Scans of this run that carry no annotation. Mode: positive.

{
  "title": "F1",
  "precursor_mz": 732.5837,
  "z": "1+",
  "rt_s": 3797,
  "mz": [184.0358, 364.1985, 392.4075, 393.3517, 420.4088, 468.4223, 547.3741, 591.7109, 601.6428, 676.3237, 677.6104, 713.7803, 714.6923, 715.6909],
  "i": [100, 6, 17, 4, 10, 4, 4, 4, 5, 4, 4, 8, 11, 4]
}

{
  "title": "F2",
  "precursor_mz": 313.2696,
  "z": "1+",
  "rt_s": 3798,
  "mz": [95.0844, 97.1000, 101.0589, 103.0741, 109.0998, 111.1155, 117.0894, 123.1153, 137.1306, 151.1463, 221.2232, 239.2334, 257.2439, 313.2696],
  "i": [20, 7, 1, 3, 14, 2, 1, 7, 3, 1, 1, 5, 17, 100]
}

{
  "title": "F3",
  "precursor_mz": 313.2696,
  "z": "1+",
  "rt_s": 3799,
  "mz": [83.0996, 97.1211, 109.0601, 123.0742, 125.1290, 165.1418, 173.1155, 221.2194, 231.1569, 257.3158, 259.2164, 267.1600, 285.1790, 295.2783],
  "i": [13, 6, 32, 24, 11, 7, 4, 9, 3, 100, 4, 5, 3, 8]
}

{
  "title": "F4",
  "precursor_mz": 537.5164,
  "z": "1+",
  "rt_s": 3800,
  "mz": [95.0844, 97.1000, 99.1157, 109.0998, 111.1153, 113.1309, 123.1152, 137.1306, 239.2331, 257.2440, 282.2753, 297.2743, 299.3001, 537.5178],
  "i": [75, 39, 21, 59, 17, 15, 35, 16, 51, 24, 29, 45, 8, 100]
}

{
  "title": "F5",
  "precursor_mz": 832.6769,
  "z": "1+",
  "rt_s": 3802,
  "mz": [184.1252, 443.3393, 455.2443, 548.5835, 608.0844, 626.5901, 649.6033, 705.8613, 708.5745, 773.8130, 789.1646, 789.8394, 814.5129, 823.3226],
  "i": [31, 17, 17, 38, 23, 33, 43, 32, 29, 49, 22, 21, 100, 24]
}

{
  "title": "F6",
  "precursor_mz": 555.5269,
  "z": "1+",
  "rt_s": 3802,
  "mz": [146.1130, 179.1154, 216.8605, 398.2042, 478.5009, 499.2474, 500.3007, 533.6351, 534.3668, 536.1100, 537.4569, 538.8586, 552.1442, 553.1382],
  "i": [14, 11, 11, 14, 29, 100, 14, 40, 54, 50, 35, 31, 37, 24]
}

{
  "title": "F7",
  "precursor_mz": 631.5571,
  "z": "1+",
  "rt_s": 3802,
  "mz": [95.0844, 109.0998, 121.0995, 133.0994, 135.1149, 189.1611, 203.1764, 217.1920, 297.2537, 315.2638, 333.2742, 389.2997, 539.5105, 631.5508],
  "i": [12, 8, 14, 10, 9, 8, 30, 23, 22, 100, 11, 25, 8, 47]
}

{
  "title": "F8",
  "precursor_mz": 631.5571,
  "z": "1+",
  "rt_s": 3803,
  "mz": [203.1369, 217.1563, 297.2470, 299.3069, 315.2941, 333.3699, 341.4236, 342.3812, 371.3263, 389.3351, 391.3315, 539.5457, 557.5811, 613.5748],
  "i": [6, 8, 16, 4, 49, 4, 4, 4, 6, 39, 100, 9, 4, 74]
}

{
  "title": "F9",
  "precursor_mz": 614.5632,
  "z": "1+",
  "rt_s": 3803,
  "mz": [139.0843, 147.9011, 207.8736, 210.2146, 237.9084, 264.2648, 267.3336, 297.2237, 377.2870, 405.6542, 407.0548, 477.7604, 520.1323, 577.5306],
  "i": [4, 4, 4, 5, 5, 100, 4, 5, 5, 4, 5, 4, 4, 5]
}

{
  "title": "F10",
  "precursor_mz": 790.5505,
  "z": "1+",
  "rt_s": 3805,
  "mz": [150.8046, 184.0248, 462.1165, 463.3701, 504.4189, 551.6254, 564.7722, 605.6565, 644.6532, 649.6963, 666.4358, 731.5818, 738.3594, 747.8527],
  "i": [16, 79, 17, 18, 25, 32, 16, 29, 100, 34, 27, 19, 16, 22]
}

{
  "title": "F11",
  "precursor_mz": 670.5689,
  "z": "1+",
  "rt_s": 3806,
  "mz": [284.2965, 309.3007, 311.3264, 312.3531, 385.2373, 610.6681, 611.5638, 612.4164, 626.7051, 627.4525, 634.8920, 651.9315, 652.6556, 653.6978],
  "i": [5, 7, 11, 9, 29, 12, 10, 6, 8, 8, 8, 13, 100, 50]
}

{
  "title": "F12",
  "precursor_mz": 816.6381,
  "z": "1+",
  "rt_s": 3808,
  "mz": [184.0290, 185.0581, 547.5217, 563.9169, 608.0218, 612.5024, 613.7037, 634.4740, 694.6040, 743.6234, 758.7443, 760.9622, 799.6775, 800.3717],
  "i": [100, 9, 4, 5, 3, 3, 5, 4, 3, 2, 4, 3, 3, 3]
}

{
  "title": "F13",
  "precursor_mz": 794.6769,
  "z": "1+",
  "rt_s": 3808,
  "mz": [184.0709, 252.2656, 264.2652, 282.2755, 368.3842, 614.6149, 616.6311, 632.6261],
  "i": [15, 12, 100, 12, 3, 3, 5, 3]
}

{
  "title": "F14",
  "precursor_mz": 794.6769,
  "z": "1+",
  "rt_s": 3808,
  "mz": [264.2620, 368.4507, 602.7316, 614.6819, 616.6911, 632.6908],
  "i": [50, 3, 4, 100, 14, 29]
}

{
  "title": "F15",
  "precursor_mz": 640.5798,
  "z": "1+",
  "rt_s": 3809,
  "mz": [95.0845, 97.1000, 109.0996, 123.1149, 147.1146, 264.2642, 266.2807, 283.2597, 284.2906, 292.2967, 311.2888, 395.0907, 529.1621, 622.6036],
  "i": [38, 18, 22, 8, 9, 24, 42, 27, 45, 9, 11, 100, 12, 36]
}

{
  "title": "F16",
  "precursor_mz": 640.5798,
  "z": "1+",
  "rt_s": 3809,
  "mz": [264.2922, 283.3075, 313.2753, 328.3581, 339.2880, 341.3421, 367.3252, 387.3309, 388.3120, 402.4491, 604.7805, 605.5936, 622.6851, 623.6185],
  "i": [6, 7, 38, 4, 11, 8, 45, 31, 40, 4, 3, 53, 100, 62]
}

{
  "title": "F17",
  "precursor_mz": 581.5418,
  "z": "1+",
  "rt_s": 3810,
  "mz": [95.0843, 96.0877, 97.0999, 98.1034, 109.0998, 110.1031, 111.1154, 123.1152, 124.1184, 137.1306, 239.2333, 240.2370, 268.2678, 525.0938],
  "i": [100, 26, 50, 12, 69, 24, 21, 37, 15, 18, 22, 15, 10, 9]
}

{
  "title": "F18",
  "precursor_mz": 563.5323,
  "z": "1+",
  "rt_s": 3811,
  "mz": [123.1569, 135.0116, 149.0896, 151.1413, 163.1771, 165.1346, 177.1534, 191.2378, 205.1398, 219.2499, 239.2335, 289.2560, 297.3227, 307.2748],
  "i": [8, 13, 9, 6, 10, 6, 14, 6, 9, 6, 7, 51, 13, 100]
}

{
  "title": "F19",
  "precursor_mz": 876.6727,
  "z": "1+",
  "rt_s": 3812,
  "mz": [183.9910, 492.3298, 508.1909, 521.7251, 564.7238, 638.5910, 693.8397, 714.4823, 735.7698, 816.5237, 817.7120, 833.5192, 858.6294],
  "i": [100, 7, 3, 2, 3, 2, 3, 5, 9, 3, 18, 2, 12]
}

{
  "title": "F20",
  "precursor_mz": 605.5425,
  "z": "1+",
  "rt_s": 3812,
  "mz": [93.0687, 95.0844, 97.1000, 107.0842, 109.0998, 111.1154, 121.0996, 123.1152, 135.1149, 137.1306, 149.1303, 163.1459, 293.2796, 605.5414],
  "i": [12, 100, 46, 11, 64, 17, 24, 30, 23, 11, 11, 5, 7, 21]
}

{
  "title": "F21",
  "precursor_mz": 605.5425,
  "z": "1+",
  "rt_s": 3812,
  "mz": [239.2603, 247.2149, 265.2182, 267.2367, 275.2068, 293.3302, 294.2818, 313.3323, 321.2848, 341.3472, 349.4069, 350.3300, 531.6793, 587.7427],
  "i": [41, 14, 79, 29, 25, 100, 11, 13, 16, 12, 45, 9, 30, 11]
}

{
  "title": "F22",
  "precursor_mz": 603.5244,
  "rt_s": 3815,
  "mz": [149.0803, 163.0532, 263.1994, 265.2290, 267.2490, 319.1904, 339.3252, 341.3127, 368.2771, 491.2320, 512.9171, 529.6965, 585.5252, 586.6351],
  "i": [32, 23, 28, 100, 32, 18, 24, 30, 17, 17, 18, 16, 32, 19]
}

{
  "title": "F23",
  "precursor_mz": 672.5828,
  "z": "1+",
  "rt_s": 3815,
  "mz": [306.1557, 361.2027, 389.3290, 427.5122, 459.3423, 482.2191, 493.4411, 538.4153, 612.5588, 616.4548, 628.3077, 637.3787, 654.7466, 655.6532],
  "i": [7, 8, 14, 8, 35, 10, 10, 10, 14, 15, 19, 7, 58, 100]
}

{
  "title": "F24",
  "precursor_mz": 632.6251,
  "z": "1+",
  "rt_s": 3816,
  "mz": [95.0844, 97.1000, 109.0999, 121.0997, 135.1150, 252.2653, 253.2685, 264.2651, 265.2685, 282.2753, 283.2788, 316.2675, 369.3878],
  "i": [5, 2, 4, 3, 3, 13, 9, 100, 77, 21, 15, 3, 2]
}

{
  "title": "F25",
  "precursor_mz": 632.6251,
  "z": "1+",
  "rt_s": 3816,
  "mz": [264.2555, 265.2372, 282.2576, 283.2670, 368.4462, 369.4375, 392.3546, 393.3387, 603.6219, 614.7231, 615.6683, 616.2795],
  "i": [44, 36, 5, 3, 2, 3, 2, 2, 18, 2, 100, 3]
}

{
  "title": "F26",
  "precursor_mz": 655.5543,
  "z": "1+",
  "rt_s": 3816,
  "mz": [95.0844, 97.1000, 105.0686, 109.0999, 119.0841, 121.0997, 123.1152, 131.0839, 135.1150, 269.2226, 293.2229, 311.2328, 317.2803, 655.5545],
  "i": [11, 5, 6, 9, 5, 8, 5, 5, 7, 6, 11, 26, 7, 100]
}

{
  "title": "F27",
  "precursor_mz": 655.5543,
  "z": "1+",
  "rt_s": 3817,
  "mz": [269.2159, 293.2219, 297.2681, 299.2262, 311.1929, 341.3757, 371.3286, 373.4171, 385.2784, 387.2909, 563.5040, 581.5709, 637.6069, 655.5586],
  "i": [4, 8, 5, 6, 25, 6, 5, 5, 8, 8, 17, 5, 28, 100]
}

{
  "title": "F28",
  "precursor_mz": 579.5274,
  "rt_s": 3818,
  "mz": [95.0844, 97.1000, 109.0998, 111.1154, 123.1153, 125.1310, 137.1306, 151.1461, 165.1615, 221.2227, 239.2334, 249.2545, 267.2646, 579.5267],
  "i": [15, 7, 10, 4, 7, 2, 4, 2, 1, 1, 8, 1, 6, 100]
}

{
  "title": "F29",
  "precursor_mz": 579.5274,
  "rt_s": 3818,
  "mz": [123.1291, 137.1531, 151.0645, 165.1432, 179.0710, 221.2351, 239.1892, 249.2642, 267.2869, 313.3377, 323.3002, 325.3490, 339.2925, 561.5611],
  "i": [13, 12, 11, 8, 5, 8, 100, 16, 85, 7, 7, 4, 6, 6]
}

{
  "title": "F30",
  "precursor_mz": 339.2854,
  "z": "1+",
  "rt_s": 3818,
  "mz": [93.0688, 95.0844, 97.1000, 107.0842, 109.0998, 111.1154, 121.0996, 123.1153, 135.1150, 149.1305, 163.1461, 247.2386, 265.2489, 339.2848],
  "i": [4, 19, 14, 6, 12, 6, 15, 5, 13, 8, 4, 5, 6, 100]
}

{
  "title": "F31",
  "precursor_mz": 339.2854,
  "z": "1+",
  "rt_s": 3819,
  "mz": [95.1103, 109.1121, 111.1044, 123.0878, 135.0693, 137.1614, 149.1861, 151.1251, 153.1607, 163.1514, 177.2081, 191.1622, 247.2067, 265.2509],
  "i": [10, 15, 6, 8, 18, 6, 13, 7, 6, 6, 6, 5, 48, 100]
}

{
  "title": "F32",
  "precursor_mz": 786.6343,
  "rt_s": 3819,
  "mz": [184.0971, 185.0265, 462.2697, 463.3622, 474.2872, 505.7077, 534.3781, 662.7645, 725.5039, 726.7255, 727.6978, 731.4055, 737.0488, 768.5953],
  "i": [53, 9, 20, 18, 9, 10, 9, 14, 13, 11, 54, 100, 16, 16]
}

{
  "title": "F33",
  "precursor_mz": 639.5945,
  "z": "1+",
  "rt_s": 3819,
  "mz": [133.0293, 153.1738, 311.3026, 312.3298, 313.1052, 353.0101, 387.3353, 388.1483, 415.3560, 475.0659, 488.1042, 583.3606, 621.8706, 622.7366],
  "i": [4, 4, 8, 6, 5, 4, 100, 4, 21, 4, 5, 5, 4, 6]
}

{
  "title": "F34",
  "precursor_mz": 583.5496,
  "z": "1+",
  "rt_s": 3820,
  "mz": [279.2883, 287.1141, 289.2672, 399.0393, 437.3669, 463.5286, 481.7481, 485.2986, 527.4502, 540.2488, 553.2897, 554.9843, 565.5009, 575.8765],
  "i": [69, 56, 75, 61, 54, 70, 52, 48, 100, 67, 54, 80, 91, 65]
}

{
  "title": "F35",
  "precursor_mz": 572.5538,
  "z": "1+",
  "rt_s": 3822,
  "mz": [119.0874, 130.9874, 135.0221, 189.1588, 303.2068, 487.3742, 491.3786, 517.8411, 523.3604, 536.5570, 553.3834, 554.5464],
  "i": [19, 13, 36, 100, 41, 17, 19, 51, 28, 60, 42, 92]
}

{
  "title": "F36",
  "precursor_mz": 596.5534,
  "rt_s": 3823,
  "mz": [260.1355, 373.4369, 403.3665, 536.9072, 538.5629, 554.2277, 563.1934, 569.9785, 578.5999],
  "i": [13, 16, 16, 29, 27, 9, 25, 27, 100]
}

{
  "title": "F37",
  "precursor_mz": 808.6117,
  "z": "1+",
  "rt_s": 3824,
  "mz": [95.0844, 119.0839, 121.0995, 146.9797, 164.0061, 184.0706, 203.1764, 350.3736, 361.2689, 389.2991, 417.3303, 448.3490, 625.5039, 749.5358],
  "i": [10, 8, 11, 45, 12, 100, 11, 13, 52, 20, 10, 22, 13, 11]
}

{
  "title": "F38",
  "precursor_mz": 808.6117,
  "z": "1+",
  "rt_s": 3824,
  "mz": [448.4605, 462.2913, 613.2535, 628.7006, 630.6271, 646.8719, 684.8234, 685.5928, 748.4515, 749.6257, 764.6272, 765.6649, 766.8130, 790.8229],
  "i": [13, 6, 5, 9, 5, 11, 9, 7, 10, 100, 9, 16, 12, 8]
}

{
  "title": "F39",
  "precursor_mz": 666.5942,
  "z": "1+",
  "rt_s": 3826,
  "mz": [95.0842, 264.2651, 266.2794, 282.2741, 284.2904, 300.2858, 311.2899, 339.2841, 367.3159, 498.2675, 554.3279, 631.5620, 648.6178, 649.5511],
  "i": [4, 6, 5, 10, 10, 4, 100, 16, 18, 4, 4, 8, 34, 4]
}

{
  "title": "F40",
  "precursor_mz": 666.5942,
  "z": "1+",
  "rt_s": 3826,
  "mz": [309.3650, 311.2733, 313.2755, 339.2896, 367.3121, 609.3629, 610.4693, 631.5643, 648.6715, 649.6116, 650.6689],
  "i": [3, 48, 3, 63, 72, 3, 7, 100, 73, 95, 2]
}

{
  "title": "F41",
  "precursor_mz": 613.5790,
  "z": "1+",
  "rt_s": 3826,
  "mz": [264.2647, 265.2682, 297.2534],
  "i": [100, 74, 2]
}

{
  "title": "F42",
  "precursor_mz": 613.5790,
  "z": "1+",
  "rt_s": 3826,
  "mz": [264.2633, 265.2549, 281.2967, 282.0614, 297.2875, 299.3243, 315.3018, 366.3924, 371.3594, 373.2187, 553.4551, 554.5403, 595.4462, 596.4318],
  "i": [100, 72, 10, 3, 17, 4, 8, 4, 14, 5, 3, 3, 4, 8]
}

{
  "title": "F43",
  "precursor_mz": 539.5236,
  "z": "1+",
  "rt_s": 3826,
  "mz": [95.0843, 96.0875, 97.1000, 98.1030, 109.0997, 110.1032, 123.1153, 137.1303, 239.2342, 240.2366, 258.2462, 297.2748, 298.2772, 539.5222],
  "i": [28, 12, 19, 7, 18, 8, 13, 6, 10, 18, 7, 7, 10, 100]
}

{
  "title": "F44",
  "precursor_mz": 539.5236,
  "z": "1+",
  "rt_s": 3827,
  "mz": [127.0581, 137.1713, 141.1744, 155.1402, 156.1893, 225.2514, 226.1906, 227.2547, 265.3321, 281.2426, 282.2155, 283.2980, 298.3260, 299.3420],
  "i": [19, 10, 33, 17, 25, 55, 32, 24, 18, 43, 100, 45, 32, 31]
}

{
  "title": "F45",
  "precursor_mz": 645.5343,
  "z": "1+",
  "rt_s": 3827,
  "mz": [95.0846, 97.0998, 166.9851, 189.0390, 264.2644, 265.2651, 278.2803, 279.2832, 339.2841, 341.2990, 456.3134, 456.8110, 523.3381, 645.5288],
  "i": [4, 3, 2, 2, 10, 2, 8, 2, 4, 3, 2, 2, 2, 100]
}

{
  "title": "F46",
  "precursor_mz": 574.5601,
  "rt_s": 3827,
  "mz": [95.0846, 98.1199, 134.9011, 135.1145, 137.1326, 164.1388, 217.0784, 231.8951, 252.2651, 351.4257, 383.8568, 418.3520, 455.9706, 488.1487],
  "i": [8, 5, 5, 6, 5, 5, 4, 6, 100, 5, 6, 5, 6, 5]
}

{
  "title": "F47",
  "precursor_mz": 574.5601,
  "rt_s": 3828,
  "mz": [239.1388, 252.2191, 274.3030, 308.6757, 339.2101, 389.3653, 487.2716, 500.2462, 539.6323, 556.3247, 557.4274, 563.2765, 565.7231, 572.2885],
  "i": [3, 100, 3, 6, 7, 5, 5, 5, 4, 13, 3, 4, 4, 5]
}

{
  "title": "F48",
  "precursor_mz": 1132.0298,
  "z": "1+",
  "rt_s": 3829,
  "mz": [504.2787, 566.5005, 687.4434, 806.8434, 841.9620, 843.7263, 1045.7938, 1092.4608, 1098.0282, 1099.6857, 1103.3749, 1111.3966, 1114.2822, 1119.9249],
  "i": [36, 52, 48, 28, 51, 45, 38, 39, 38, 49, 37, 33, 100, 58]
}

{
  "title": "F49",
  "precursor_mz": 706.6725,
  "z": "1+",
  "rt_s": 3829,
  "mz": [124.9985, 184.0706, 454.2161, 580.3523],
  "i": [2, 100, 3, 4]
}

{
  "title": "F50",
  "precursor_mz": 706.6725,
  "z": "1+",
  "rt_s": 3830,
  "mz": [184.0158, 453.1974, 454.1768, 565.6661, 579.4370, 580.4142, 581.4193, 630.6708, 646.8745, 648.7458, 662.7487, 671.6887, 688.6219, 689.4702],
  "i": [100, 4, 9, 13, 19, 70, 10, 19, 4, 34, 4, 5, 16, 12]
}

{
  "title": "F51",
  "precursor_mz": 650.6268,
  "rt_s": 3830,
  "mz": [95.0840, 97.0999, 109.0995, 121.0992, 126.8806, 135.1153, 184.0723, 264.2638, 265.2665, 266.2678, 339.2858, 368.3230, 400.0447, 632.5600],
  "i": [48, 28, 30, 40, 29, 29, 44, 72, 100, 36, 41, 61, 32, 37]
}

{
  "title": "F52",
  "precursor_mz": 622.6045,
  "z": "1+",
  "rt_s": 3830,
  "mz": [278.2657, 335.2679, 369.4266, 396.4851, 415.0164, 435.2694, 452.2471, 560.8087, 562.6079, 563.6902, 564.6483, 586.5309, 604.6950, 610.1516],
  "i": [31, 40, 26, 27, 29, 39, 23, 25, 41, 23, 73, 36, 100, 26]
}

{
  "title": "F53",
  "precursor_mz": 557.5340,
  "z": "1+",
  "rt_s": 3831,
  "mz": [207.1523, 377.3707, 409.4640, 465.4228, 470.2626, 485.0054, 499.4215, 521.3750, 523.2143, 530.3234, 538.6635, 539.5707, 540.6643, 548.9600],
  "i": [18, 27, 25, 12, 12, 18, 12, 82, 19, 12, 17, 100, 90, 30]
}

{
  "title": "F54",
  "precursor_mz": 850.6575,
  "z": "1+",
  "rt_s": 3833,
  "mz": [184.0012, 582.5129, 667.6085, 709.7175, 727.6335, 790.6107, 791.5675, 807.6887],
  "i": [100, 3, 4, 12, 2, 7, 35, 3]
}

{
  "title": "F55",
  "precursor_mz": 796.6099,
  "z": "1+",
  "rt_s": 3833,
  "mz": [184.0698, 591.5488, 613.6058, 614.6405, 615.6629, 616.7327, 737.5885],
  "i": [3, 3, 3, 2, 4, 9, 100]
}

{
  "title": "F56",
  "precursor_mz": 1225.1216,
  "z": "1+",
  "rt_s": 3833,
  "mz": [469.2050, 586.4018, 623.4670, 785.6716, 873.8401, 903.6465, 904.5781, 969.1027, 974.6510, 1053.0760, 1125.1423, 1164.9985, 1207.2472, 1208.1934],
  "i": [16, 27, 18, 25, 24, 22, 43, 17, 25, 18, 17, 24, 100, 17]
}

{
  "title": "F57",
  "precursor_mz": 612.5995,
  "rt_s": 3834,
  "mz": [264.2292, 366.4073],
  "i": [100, 7]
}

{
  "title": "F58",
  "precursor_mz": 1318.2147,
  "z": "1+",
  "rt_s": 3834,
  "mz": [618.6769, 645.8271, 670.7277, 788.6682, 789.7716, 923.7269, 931.4275, 1104.6228, 1151.9869, 1188.1439, 1297.6855, 1300.1846, 1300.9069, 1302.0034],
  "i": [25, 16, 100, 16, 17, 31, 34, 18, 17, 23, 24, 24, 23, 42]
}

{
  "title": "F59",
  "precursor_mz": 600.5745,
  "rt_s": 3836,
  "mz": [252.2063, 307.0751, 361.3063, 366.4036, 378.4614, 404.3655, 545.7110, 564.6596, 582.6413, 583.7149],
  "i": [100, 2, 2, 8, 7, 2, 2, 3, 4, 18]
}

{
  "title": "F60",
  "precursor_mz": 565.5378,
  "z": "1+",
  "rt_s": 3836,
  "mz": [95.0844, 96.0876, 97.1000, 98.1033, 109.0998, 110.1031, 111.1154, 112.1187, 121.0994, 123.1152, 125.1308, 282.2742, 310.3056, 565.5435],
  "i": [27, 8, 100, 39, 17, 8, 50, 21, 6, 11, 8, 5, 5, 16]
}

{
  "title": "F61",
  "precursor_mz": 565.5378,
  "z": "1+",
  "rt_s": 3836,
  "mz": [123.1266, 136.0688, 137.1394, 149.1279, 193.1215, 207.1343, 282.3407, 289.3460, 290.3567, 291.2681, 298.3669, 307.2407, 308.3063, 309.2810],
  "i": [12, 14, 13, 11, 13, 14, 11, 28, 50, 34, 19, 67, 100, 71]
}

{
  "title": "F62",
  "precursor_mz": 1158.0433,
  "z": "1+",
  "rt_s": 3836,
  "mz": [817.8610, 827.6971, 840.7675, 841.4500, 867.7971, 905.8020, 1096.4753, 1122.0942, 1131.4172, 1139.8417, 1140.6196, 1141.3367, 1142.2848, 1149.4745],
  "i": [34, 39, 35, 42, 71, 35, 45, 34, 49, 72, 100, 62, 36, 75]
}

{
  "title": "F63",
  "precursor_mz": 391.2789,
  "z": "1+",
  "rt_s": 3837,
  "mz": [172.1490, 173.1316, 187.2180, 209.1165, 217.2754, 229.2758, 279.0066, 293.2470, 294.3683, 297.3007, 313.0403, 321.7869, 373.4355, 374.3248],
  "i": [24, 11, 13, 28, 10, 15, 12, 60, 100, 12, 16, 9, 39, 35]
}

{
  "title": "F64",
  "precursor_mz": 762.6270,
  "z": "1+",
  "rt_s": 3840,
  "mz": [183.9790, 185.0108, 280.7822, 436.3079, 463.1318, 464.3257, 616.6899, 620.7629, 638.6448, 639.7936, 702.7458, 719.6506, 744.4658, 753.1771],
  "i": [100, 5, 3, 3, 10, 8, 4, 5, 4, 3, 3, 4, 7, 5]
}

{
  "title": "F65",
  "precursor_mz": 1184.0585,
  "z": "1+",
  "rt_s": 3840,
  "mz": [305.0671, 390.0338, 554.3921, 627.4744, 792.5261, 927.8140, 935.5203, 1050.5925, 1079.9060, 1124.6726, 1152.0411, 1158.1542, 1165.8364, 1166.5862],
  "i": [30, 49, 34, 30, 49, 30, 34, 35, 60, 56, 35, 73, 100, 52]
}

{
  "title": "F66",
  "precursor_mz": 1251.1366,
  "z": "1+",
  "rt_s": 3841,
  "mz": [551.3136, 749.5687, 838.1444, 870.5549, 874.6569, 925.7966, 953.2992, 987.8110, 1065.0948, 1136.8671, 1159.5721, 1165.0823, 1187.9280, 1242.5920],
  "i": [39, 54, 51, 66, 37, 72, 51, 85, 41, 100, 39, 47, 39, 54]
}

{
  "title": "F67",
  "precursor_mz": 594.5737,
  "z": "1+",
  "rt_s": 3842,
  "mz": [309.3315, 310.2911, 328.3216, 352.9641, 413.4428, 435.2013, 473.4401, 524.8094, 536.4944, 565.9619, 574.6325, 577.6357, 579.4608, 585.2120],
  "i": [28, 100, 40, 7, 11, 8, 15, 8, 15, 9, 7, 10, 6, 10]
}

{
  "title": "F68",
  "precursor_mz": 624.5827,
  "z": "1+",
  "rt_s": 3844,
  "mz": [327.3261, 338.2480, 341.8594, 393.6907, 437.4257, 453.3614, 458.2547, 497.2894, 568.6662, 581.3569, 594.5421, 597.1769, 602.4199, 607.2379],
  "i": [28, 100, 64, 40, 49, 26, 64, 59, 74, 51, 26, 33, 25, 85]
}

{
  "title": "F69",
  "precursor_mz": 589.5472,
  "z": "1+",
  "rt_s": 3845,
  "mz": [95.0843, 97.1000, 107.0841, 109.0998, 111.1154, 121.0995, 123.1152, 125.1307, 135.1150, 137.1306, 149.1303, 265.2493, 323.2900, 589.5479],
  "i": [26, 100, 5, 21, 51, 10, 12, 10, 11, 5, 7, 6, 5, 14]
}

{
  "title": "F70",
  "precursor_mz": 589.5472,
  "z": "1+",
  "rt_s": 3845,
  "mz": [135.1212, 137.1441, 163.1215, 191.1899, 193.2492, 219.2126, 237.2158, 265.2058, 289.2871, 307.2975, 321.3807, 323.3819, 333.3507, 571.7711],
  "i": [12, 6, 6, 9, 5, 5, 9, 13, 51, 100, 8, 7, 10, 17]
}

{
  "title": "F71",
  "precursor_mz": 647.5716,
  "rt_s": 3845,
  "mz": [264.2882, 265.1934, 348.0998, 349.1342, 361.3038, 391.3075, 573.6830, 591.5087, 603.6167, 615.5057, 617.6539, 629.6245, 630.6303, 631.7834],
  "i": [6, 5, 6, 40, 5, 9, 8, 43, 6, 5, 12, 100, 42, 5]
}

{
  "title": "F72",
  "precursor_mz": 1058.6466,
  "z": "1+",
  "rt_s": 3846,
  "mz": [390.0438, 426.0331, 430.4355, 431.3956, 432.3407, 747.5676, 748.4705, 749.6522, 751.9113, 935.8871, 998.9603, 1002.7605, 1022.7753, 1041.0806],
  "i": [27, 36, 36, 27, 53, 47, 99, 100, 31, 36, 25, 31, 74, 81]
}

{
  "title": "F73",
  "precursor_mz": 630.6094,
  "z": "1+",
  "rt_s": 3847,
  "mz": [252.2649, 264.2647, 282.2750, 612.5975],
  "i": [12, 100, 20, 2]
}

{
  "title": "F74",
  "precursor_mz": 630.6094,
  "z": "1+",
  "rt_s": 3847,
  "mz": [264.2171, 366.4338, 408.4691, 600.6162, 612.6297],
  "i": [64, 4, 3, 16, 100]
}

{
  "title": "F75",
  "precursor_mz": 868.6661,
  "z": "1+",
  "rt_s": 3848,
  "mz": [184.0250, 207.9147, 464.3797, 544.4125, 606.6285, 661.7046, 683.7084, 685.6354, 770.6029, 781.7025, 786.5306, 809.0879, 809.7700, 810.7424],
  "i": [100, 4, 5, 4, 3, 7, 4, 3, 4, 5, 14, 4, 4, 4]
}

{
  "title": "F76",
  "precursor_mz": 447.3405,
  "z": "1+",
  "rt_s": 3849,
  "mz": [121.9950, 233.2098, 249.1515, 288.9004, 350.3645, 356.2318, 389.8503, 405.3647, 422.8758, 429.4585, 430.4016],
  "i": [15, 29, 18, 15, 38, 6, 13, 37, 7, 100, 28]
}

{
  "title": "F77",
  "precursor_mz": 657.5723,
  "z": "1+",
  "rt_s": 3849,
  "mz": [95.0844, 109.0998, 121.0996, 123.1153, 135.1150, 201.1609, 215.1763, 264.2649, 265.2680, 290.2802, 295.2381, 313.2484, 387.2843, 657.5706],
  "i": [24, 18, 13, 10, 13, 17, 12, 24, 13, 13, 13, 64, 19, 100]
}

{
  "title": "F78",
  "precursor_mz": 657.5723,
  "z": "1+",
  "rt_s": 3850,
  "mz": [215.1165, 265.2151, 295.2494, 313.2298, 375.3349, 387.2892, 389.3124, 565.5778, 583.6345, 601.5803, 627.6722, 638.6699, 639.6241, 640.3863],
  "i": [7, 9, 11, 33, 7, 40, 48, 7, 10, 11, 5, 8, 100, 6]
}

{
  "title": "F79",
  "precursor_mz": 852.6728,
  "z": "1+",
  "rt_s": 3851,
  "mz": [183.9999, 185.0887, 669.5066, 711.6263, 793.5933, 808.5616, 809.7168],
  "i": [100, 3, 3, 19, 12, 2, 9]
}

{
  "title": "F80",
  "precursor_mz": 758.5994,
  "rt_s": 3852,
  "mz": [183.9826, 339.3463, 364.2412, 367.2799, 369.2808, 390.4181, 392.2852, 395.3336, 420.3045, 429.1800, 503.1665, 504.4791, 699.5282, 740.5549],
  "i": [96, 6, 74, 21, 4, 6, 100, 30, 34, 4, 9, 4, 7, 39]
}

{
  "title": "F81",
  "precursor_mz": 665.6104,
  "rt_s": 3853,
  "mz": [184.0701, 309.2722, 311.2895, 354.3725, 388.8443, 440.1958, 441.2037, 445.1203, 495.2646, 496.2619, 497.2649, 552.3240, 553.3265, 609.3927],
  "i": [13, 7, 18, 9, 7, 12, 11, 6, 15, 59, 100, 24, 50, 8]
}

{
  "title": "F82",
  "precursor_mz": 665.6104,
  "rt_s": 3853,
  "mz": [311.2523, 356.3596, 552.3271, 553.3989, 575.5659, 605.4719, 608.4887, 609.4489, 610.4952, 630.6619, 647.7043, 648.5657, 649.3520, 657.2961],
  "i": [100, 4, 3, 8, 2, 4, 22, 81, 6, 7, 24, 12, 4, 4]
}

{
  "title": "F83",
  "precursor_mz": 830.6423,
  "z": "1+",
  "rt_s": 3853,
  "mz": [183.9952, 645.6631, 687.7367, 688.6786, 689.6884, 787.5579, 812.6979],
  "i": [13, 4, 6, 11, 100, 6, 2]
}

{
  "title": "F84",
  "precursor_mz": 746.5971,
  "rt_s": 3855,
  "mz": [184.0168, 504.2702, 535.5909, 546.7250, 551.3227, 605.6253, 686.8739, 689.2050, 691.7603, 696.3451, 709.8054, 717.9852, 728.6443, 731.1288],
  "i": [100, 3, 3, 6, 4, 14, 4, 3, 3, 4, 3, 8, 11, 4]
}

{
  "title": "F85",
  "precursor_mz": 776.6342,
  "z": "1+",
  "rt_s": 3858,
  "mz": [184.0080, 184.9892, 185.9981, 392.3562, 591.6018, 635.6701, 652.7004, 758.6339],
  "i": [100, 27, 10, 5, 27, 6, 3, 2]
}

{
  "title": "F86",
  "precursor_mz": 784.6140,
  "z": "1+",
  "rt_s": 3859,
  "mz": [183.9674, 393.6990, 601.4666, 602.2200, 725.6014, 726.5284, 778.4834, 782.2233],
  "i": [23, 3, 3, 4, 100, 5, 4, 5]
}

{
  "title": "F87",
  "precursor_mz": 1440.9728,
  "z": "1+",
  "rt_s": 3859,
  "mz": [717.5549, 720.7892, 748.7581, 796.8799, 798.7704, 889.8774, 916.6877, 1076.8004, 1084.8644, 1299.8774, 1300.7416, 1379.0288, 1381.3702, 1405.3335],
  "i": [49, 100, 54, 56, 43, 56, 41, 52, 51, 85, 47, 54, 72, 44]
}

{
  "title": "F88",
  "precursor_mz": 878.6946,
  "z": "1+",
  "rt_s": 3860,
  "mz": [183.9739, 184.8438, 695.6425, 737.6843, 738.3276, 755.1184, 786.6755, 818.6959, 819.6106, 820.5858, 835.6770, 848.7407, 860.7286, 861.9829],
  "i": [65, 4, 33, 27, 5, 6, 4, 8, 100, 6, 9, 4, 10, 4]
}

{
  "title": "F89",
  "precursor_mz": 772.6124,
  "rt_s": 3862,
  "mz": [183.9956, 185.0617, 412.3051, 508.2744, 521.2661, 563.2750, 573.8606, 712.5782, 713.6396, 728.0304, 753.5863, 754.9050, 763.7120],
  "i": [100, 2, 6, 4, 8, 3, 8, 7, 35, 8, 7, 9, 7]
}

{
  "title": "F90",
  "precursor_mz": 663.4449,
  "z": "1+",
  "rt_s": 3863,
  "mz": [265.2742, 551.3793, 607.4200, 608.0258],
  "i": [2, 16, 100, 4]
}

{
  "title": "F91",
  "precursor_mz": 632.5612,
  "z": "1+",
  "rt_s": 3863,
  "mz": [95.0844, 97.1000, 109.0999, 262.2493, 263.2528, 264.2546, 265.2680, 266.2807, 280.2601, 281.2634, 284.2912, 288.2367, 342.3044, 614.6144],
  "i": [24, 12, 18, 62, 84, 25, 12, 100, 12, 16, 41, 12, 11, 58]
}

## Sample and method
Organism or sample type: Homo sapiens
Instrument: LTQ Orbitrap Velos
Sample: method: lipidomics LC-MS/MS, positive mode, C18 column, LTQ Orbitrap Velos; material: cultured lung cells, lipid extract; strain: Calu-3; extract: MPLEx chloroform/methanol, organic phase (lipids); treatment: pandemic H1N1 influenza virus (Cal04); time: 7 h
Title: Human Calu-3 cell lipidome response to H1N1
